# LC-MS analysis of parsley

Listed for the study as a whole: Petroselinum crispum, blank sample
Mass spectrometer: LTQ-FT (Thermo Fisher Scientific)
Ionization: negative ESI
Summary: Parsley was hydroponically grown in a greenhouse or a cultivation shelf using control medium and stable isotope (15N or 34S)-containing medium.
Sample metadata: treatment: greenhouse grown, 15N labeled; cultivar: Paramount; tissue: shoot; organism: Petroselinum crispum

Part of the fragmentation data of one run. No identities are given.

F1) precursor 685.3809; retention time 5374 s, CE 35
{"mzs": [249.2624,255.2787,279.3042,389.0934,423.2820,424.2204,638.5356,639.1887],
 "intensities": [67,289,1000,31,211,74,80,259]}

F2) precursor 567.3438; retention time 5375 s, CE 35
{"mzs": [507.5052,508.3244],
 "intensities": [569,1000]}

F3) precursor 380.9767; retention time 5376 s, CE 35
{"mzs": [118.9283,126.1256,224.2680,230.9512,264.9977,295.3104,300.1901,309.1964,317.0827,335.1803,337.3256,362.4088,363.3000,366.1662],
 "intensities": [206,142,101,423,101,261,112,139,106,121,657,207,1000,157]}

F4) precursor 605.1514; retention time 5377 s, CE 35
{"mzs": [269.0984,311.1610,443.2591,473.1324,545.1964,563.1807],
 "intensities": [1000,41,67,358,287,688]}

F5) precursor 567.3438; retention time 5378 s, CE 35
{"mzs": [507.3070,508.3068],
 "intensities": [471,1000]}

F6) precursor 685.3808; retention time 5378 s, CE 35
{"mzs": [249.1910,255.2765,279.2612,423.2698,424.1699,639.1374],
 "intensities": [48,300,1000,240,80,147]}

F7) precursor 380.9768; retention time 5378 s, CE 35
{"mzs": [119.0291,168.9832,181.0106,231.1341,249.2649,253.2827,309.1445,331.3737,335.2222,337.4035,345.1955,362.8079,363.7012,365.2376],
 "intensities": [120,1000,190,412,204,206,175,123,256,867,121,491,744,114]}

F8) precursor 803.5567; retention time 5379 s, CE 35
{"mzs": [743.3332],
 "intensities": [1000]}

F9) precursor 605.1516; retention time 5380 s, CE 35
{"mzs": [269.0880,311.1466,443.1921,473.2573,545.2065,563.1400],
 "intensities": [1000,46,48,323,274,596]}

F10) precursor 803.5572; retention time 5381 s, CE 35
{"mzs": [742.8360,743.5297],
 "intensities": [55,1000]}

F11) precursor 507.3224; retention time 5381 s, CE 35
{"mzs": [225.0734,281.2720,463.3490],
 "intensities": [30,1000,36]}

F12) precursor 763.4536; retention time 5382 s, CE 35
{"mzs": [631.3177,703.4148,717.4003,743.0527],
 "intensities": [102,1000,96,45]}

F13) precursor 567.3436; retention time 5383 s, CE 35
{"mzs": [507.3029],
 "intensities": [1000]}

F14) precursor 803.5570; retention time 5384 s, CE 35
{"mzs": [279.2707,399.4482,743.3848,757.3151,785.2943],
 "intensities": [50,32,1000,30,40]}

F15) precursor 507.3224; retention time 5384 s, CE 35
{"mzs": [225.2003,281.2504],
 "intensities": [32,1000]}

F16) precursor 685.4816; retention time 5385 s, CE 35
{"mzs": [255.2802,279.3430,423.5213,424.4531,640.0059],
 "intensities": [235,1000,123,46,53]}

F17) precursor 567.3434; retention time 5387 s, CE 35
{"mzs": [507.2835],
 "intensities": [1000]}

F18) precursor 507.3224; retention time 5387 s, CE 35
{"mzs": [225.1128,281.3179],
 "intensities": [31,1000]}

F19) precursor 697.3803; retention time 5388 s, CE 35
{"mzs": [461.0018,463.4557,491.0012,503.3762,565.4504,579.5683,637.2510,651.1105,653.4880,678.5759,679.6054],
 "intensities": [36,70,36,72,39,39,100,1000,33,38,90]}

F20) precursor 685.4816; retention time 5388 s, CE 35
{"mzs": [255.2968,256.2719,279.2772,280.3246,423.1656,424.3679,640.0891],
 "intensities": [393,67,1000,478,88,190,58]}

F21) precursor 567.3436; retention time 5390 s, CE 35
{"mzs": [507.2537],
 "intensities": [1000]}

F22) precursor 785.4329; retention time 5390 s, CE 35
{"mzs": [454.5221,455.3948,457.2839,475.3890,599.6680,605.5483,623.0764,638.9575,689.2134,707.4006,709.5687,740.8686,749.2603,767.4030],
 "intensities": [667,309,285,121,90,114,75,100,254,1000,71,124,146,169]}

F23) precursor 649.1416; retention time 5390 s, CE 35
{"mzs": [587.8951,603.0521,605.1808,613.5266,631.1583,631.9544],
 "intensities": [44,72,1000,46,73,33]}

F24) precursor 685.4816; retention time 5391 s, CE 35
{"mzs": [255.2309,256.3132,279.2150,280.3334,423.3392,424.3545,448.2496,640.0920],
 "intensities": [334,136,1000,539,295,107,36,62]}

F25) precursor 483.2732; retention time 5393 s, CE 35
{"mzs": [152.9918,227.0856,255.2457,465.2199],
 "intensities": [45,43,1000,66]}

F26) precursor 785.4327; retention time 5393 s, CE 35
{"mzs": [253.0435,381.0643,419.6605,454.2911,455.1992,609.1732,625.4396,707.2449,711.4119,725.3621,740.4025,741.3180,749.3561,767.2853],
 "intensities": [103,71,71,427,246,196,243,1000,91,89,109,109,346,171]}

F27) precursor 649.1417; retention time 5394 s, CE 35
{"mzs": [605.2728,629.1535,631.0040],
 "intensities": [1000,40,38]}

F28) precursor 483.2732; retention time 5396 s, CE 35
{"mzs": [152.9277,227.0073,255.2405,349.1290,391.2848,465.1690],
 "intensities": [48,44,1000,34,31,61]}

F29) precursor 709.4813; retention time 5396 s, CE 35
{"mzs": [279.2447,280.3459,447.2438,448.2662],
 "intensities": [1000,295,133,54]}

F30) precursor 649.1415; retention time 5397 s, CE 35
{"mzs": [587.7984,605.1600],
 "intensities": [64,1000]}

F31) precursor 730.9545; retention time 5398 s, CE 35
{"mzs": [235.2043,279.0743,280.9604,331.2093,380.9673,430.7521,480.8709,548.6327,671.3688,684.2925,693.4380,700.2547,712.5843,713.4335],
 "intensities": [318,458,473,1000,465,452,391,363,305,342,326,355,286,301]}

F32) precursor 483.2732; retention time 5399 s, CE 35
{"mzs": [153.0232,227.0349,255.2841,349.2293,391.2789,465.3303],
 "intensities": [56,41,1000,31,32,71]}

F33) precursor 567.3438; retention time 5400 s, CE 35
{"mzs": [507.2973,508.2885],
 "intensities": [468,1000]}

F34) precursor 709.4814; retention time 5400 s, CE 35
{"mzs": [279.2541,447.1455,448.2906],
 "intensities": [1000,159,60]}

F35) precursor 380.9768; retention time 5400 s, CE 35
{"mzs": [118.9519,130.8529,169.1394,230.9475,249.1996,291.9224,295.2871,311.6626,317.3105,321.1206,339.2313,344.1325,344.9518,363.2088],
 "intensities": [526,112,377,714,140,180,558,147,120,317,146,115,119,1000]}

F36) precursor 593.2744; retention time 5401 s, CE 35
{"mzs": [241.0824,277.2054,299.0941,315.1618,457.3775,473.0892,474.1967,531.4133,533.5491,547.3483,549.4687,575.3132,577.3518,578.5110],
 "intensities": [702,138,840,1000,103,173,114,149,153,183,139,711,151,186]}

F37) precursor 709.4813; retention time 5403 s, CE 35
{"mzs": [279.2409,280.3518,447.2513,448.1033],
 "intensities": [1000,396,140,56]}

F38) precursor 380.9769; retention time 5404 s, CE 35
{"mzs": [119.0318,131.0024,169.0273,181.1127,231.0146,293.2393,295.2619,335.0703,337.2845,339.2212,362.1882,363.2121,364.7895,365.4118],
 "intensities": [131,127,368,135,649,110,935,191,882,100,217,1000,175,111]}

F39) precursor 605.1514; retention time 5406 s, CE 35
{"mzs": [269.1356,311.1216,443.1271,473.2455,545.1374,563.1216],
 "intensities": [1000,58,46,329,265,633]}

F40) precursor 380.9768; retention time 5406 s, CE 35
{"mzs": [118.8768,169.0282,231.0693,249.0749,279.1364,281.2828,295.1765,313.2691,333.2710,336.3558,337.3264,345.4071,362.3359,363.2077],
 "intensities": [218,307,475,128,235,103,978,110,141,181,1000,207,259,588]}

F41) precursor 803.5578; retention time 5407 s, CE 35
{"mzs": [743.4645,757.3104],
 "intensities": [1000,32]}

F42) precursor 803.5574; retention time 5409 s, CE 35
{"mzs": [743.4002],
 "intensities": [1000]}

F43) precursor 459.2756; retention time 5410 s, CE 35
{"mzs": [145.0376,313.3815,321.1488,387.0530,413.2033,415.3445,423.2198,441.1523,443.4021],
 "intensities": [1000,88,32,33,37,169,39,178,115]}

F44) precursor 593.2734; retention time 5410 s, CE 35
{"mzs": [222.9844,241.0240,277.2408,284.1153,298.9979,315.1822,333.0415,473.1299,531.7864,532.8604,546.9792,549.5749,575.2260,577.3900],
 "intensities": [333,498,206,127,437,1000,110,120,82,87,186,175,476,147]}

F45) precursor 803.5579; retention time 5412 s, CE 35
{"mzs": [742.9118,743.5784],
 "intensities": [172,1000]}

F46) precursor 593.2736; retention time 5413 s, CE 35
{"mzs": [222.9978,241.0676,277.2205,299.2070,315.2366,333.1052,403.4949,467.5656,473.3209,531.6209,549.4070,557.0604,575.5144,577.5088],
 "intensities": [366,729,424,600,1000,260,106,86,123,175,205,366,346,241]}

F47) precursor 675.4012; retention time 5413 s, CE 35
{"mzs": [211.1003,215.1765,279.2707,370.9857,413.2324,439.2461,477.4185,576.2524,591.5734,614.7620,629.1818,631.5419,639.3875,657.1172],
 "intensities": [30,807,1000,40,68,66,392,35,33,61,39,59,47,62]}

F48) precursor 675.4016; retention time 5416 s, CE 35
{"mzs": [194.8254,215.1778,279.3344,329.6752,395.1347,413.2166,439.1482,443.2338,477.2341,495.0232,628.7298,629.3917,641.4261,657.0053],
 "intensities": [59,1000,956,45,55,51,106,51,359,42,37,40,42,61]}

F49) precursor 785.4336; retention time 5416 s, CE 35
{"mzs": [249.1328,413.8087,454.3666,455.2346,532.5461,605.4042,681.1252,705.0014,707.3303,722.6069,749.5411,751.4890,755.6336,767.1664],
 "intensities": [107,301,713,438,104,207,221,159,1000,246,307,199,243,130]}

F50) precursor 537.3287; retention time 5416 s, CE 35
{"mzs": [253.2191,255.3064,491.2354,493.4999,519.3134],
 "intensities": [99,490,1000,52,100]}

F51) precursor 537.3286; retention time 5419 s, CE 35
{"mzs": [253.0778,255.2256,491.0063,519.4219,521.3853],
 "intensities": [55,348,1000,85,47]}

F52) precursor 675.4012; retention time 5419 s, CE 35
{"mzs": [215.1466,279.2852,394.9089,413.4290,459.2381,476.5719,477.3219,590.9887,595.5745,605.2234,654.5663,655.2817,659.7585],
 "intensities": [921,1000,32,38,31,86,332,34,61,31,31,53,35]}

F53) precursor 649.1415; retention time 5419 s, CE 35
{"mzs": [564.8118,586.6158,603.3421,605.2007,605.9138,630.6579,631.6373],
 "intensities": [33,31,62,1000,39,67,37]}

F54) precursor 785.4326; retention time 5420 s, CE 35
{"mzs": [454.2838,455.4265,457.2651,478.6743,541.3757,565.5625,597.5028,657.2520,707.4499,719.1051,738.9223,741.1702,749.4712,766.6492],
 "intensities": [1000,433,452,229,316,243,272,281,711,180,299,252,238,470]}

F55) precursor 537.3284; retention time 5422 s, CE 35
{"mzs": [253.1055,490.5063,491.2001,493.2629,519.4853,521.4614],
 "intensities": [77,154,1000,30,64,57]}

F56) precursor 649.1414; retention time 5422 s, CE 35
{"mzs": [589.2831,605.1428,631.1786,631.9290],
 "intensities": [50,1000,64,39]}

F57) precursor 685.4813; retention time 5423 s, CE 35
{"mzs": [255.2248,279.2021,280.3182,423.2294,424.1273],
 "intensities": [346,1000,520,143,33]}

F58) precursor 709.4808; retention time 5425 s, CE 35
{"mzs": [279.2267,280.2850,447.1993,448.3356],
 "intensities": [1000,328,105,39]}

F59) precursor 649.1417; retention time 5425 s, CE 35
{"mzs": [560.5515,587.5151,590.9569,605.2712,631.1141],
 "intensities": [55,49,61,1000,70]}

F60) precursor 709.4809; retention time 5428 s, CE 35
{"mzs": [279.2549,280.2215,447.3037],
 "intensities": [1000,264,110]}
